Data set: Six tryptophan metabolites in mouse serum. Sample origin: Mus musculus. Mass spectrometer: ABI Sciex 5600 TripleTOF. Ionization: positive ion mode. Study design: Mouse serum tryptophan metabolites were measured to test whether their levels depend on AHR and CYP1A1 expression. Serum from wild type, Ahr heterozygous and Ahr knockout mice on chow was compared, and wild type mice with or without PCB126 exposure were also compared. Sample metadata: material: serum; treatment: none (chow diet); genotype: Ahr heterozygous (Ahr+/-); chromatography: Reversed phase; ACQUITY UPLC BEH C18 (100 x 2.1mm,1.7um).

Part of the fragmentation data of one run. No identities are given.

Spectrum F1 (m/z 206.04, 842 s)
73.0281 41
123.0790 100
124.9874 27

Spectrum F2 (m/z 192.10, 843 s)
120.0806 100

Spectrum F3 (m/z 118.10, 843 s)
57.9370 6
58.0658 100
59.0724 28
59.9301 31
61.9284 17
72.9370 15
76.9334 22

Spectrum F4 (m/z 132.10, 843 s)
61.9299 10
62.9296 100
63.9265 2
71.9283 2
90.9033 10
103.9539 21

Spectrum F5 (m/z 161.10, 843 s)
115.0523 100

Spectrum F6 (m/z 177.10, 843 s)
59.9276 8
91.0550 20
94.8988 30
95.0854 5
135.9246 54
149.0235 100

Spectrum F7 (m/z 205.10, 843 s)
65.0368 4
67.0545 5
77.0315 5
91.0562 4
93.0703 6
105.0680 6
108.0547 4
123.0816 100
145.1040 3
149.0205 3
161.1366 7
177.1344 4

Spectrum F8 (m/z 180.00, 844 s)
98.9602 100
138.9657 79
146.0501 40

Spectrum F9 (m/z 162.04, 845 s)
57.9340 6
58.9400 6
70.0633 13
73.0291 100
88.0761 4
116.0710 46
146.0979 8
147.1044 10

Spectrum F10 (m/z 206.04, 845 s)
73.0332 74
123.0760 36
123.0828 72
124.0804 73
132.0436 100

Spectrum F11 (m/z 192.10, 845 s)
56.9645 63
91.0541 100

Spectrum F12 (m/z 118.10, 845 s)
55.9331 3
58.0654 100
59.0721 20
59.9297 23
61.9265 11
61.9332 19
72.9345 6
76.9335 7

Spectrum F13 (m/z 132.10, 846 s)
61.9278 6
62.9293 100
103.9593 49

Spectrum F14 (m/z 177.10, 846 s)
55.9321 21
65.0390 31
117.0671 21
117.0770 31
121.0271 69
131.0940 11
135.9228 100
149.0178 35
149.0303 35
159.0780 36

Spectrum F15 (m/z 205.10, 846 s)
79.0543 2
91.0605 7
105.0695 8
115.0514 7
116.0590 7
117.0690 7
117.0742 5
123.0814 100
141.0752 13
145.0979 5
159.1180 11

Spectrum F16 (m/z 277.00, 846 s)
86.0961 14
124.9997 36
156.9800 14
170.9968 13
173.0090 10
181.0260 10
181.9235 12
184.0730 12
209.9322 12
239.9929 23
240.0980 100
242.0058 12
256.0222 33
269.0039 20

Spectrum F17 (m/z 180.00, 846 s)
57.9368 100

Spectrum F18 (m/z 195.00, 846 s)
50.0162 6
65.0363 19
77.0365 38
77.0454 15
81.0707 4
89.0562 6
95.0484 100
121.0269 47
133.0943 8
139.0372 5
149.0554 27
149.0684 14
167.0704 57
177.1643 12

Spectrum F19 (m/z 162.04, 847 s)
57.9364 7
70.0646 27
73.0294 100
98.9653 12
99.9684 3
116.0673 34
116.0779 7
117.0598 7
134.0874 7
144.0654 22
146.0985 15

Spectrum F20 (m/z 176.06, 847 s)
160.1179 100

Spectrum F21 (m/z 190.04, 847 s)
190.1739 100

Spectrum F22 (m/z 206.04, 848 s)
73.0347 100
91.0577 67
123.0815 78

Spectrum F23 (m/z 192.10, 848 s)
192.0893 50
192.1049 100

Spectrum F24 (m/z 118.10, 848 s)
58.0659 100
59.0722 26
59.9298 28
61.9286 3
72.9370 9
76.9333 17
89.9438 6

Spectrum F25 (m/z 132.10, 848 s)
61.9253 6
61.9325 3
62.9298 100
102.9563 25
103.9555 33

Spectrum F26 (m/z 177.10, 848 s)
65.0364 26
91.0564 88
117.0720 14
121.0285 14
121.0650 7
135.9366 23
149.0209 100

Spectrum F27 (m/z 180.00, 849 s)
57.9362 100
65.0393 53
91.0564 94
97.9324 98

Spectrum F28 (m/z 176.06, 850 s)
92.9079 83
93.8969 28
120.0865 94
134.9292 100

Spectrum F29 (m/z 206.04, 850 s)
88.0744 14
124.0870 100
143.0847 6

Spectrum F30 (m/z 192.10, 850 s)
144.0827 100
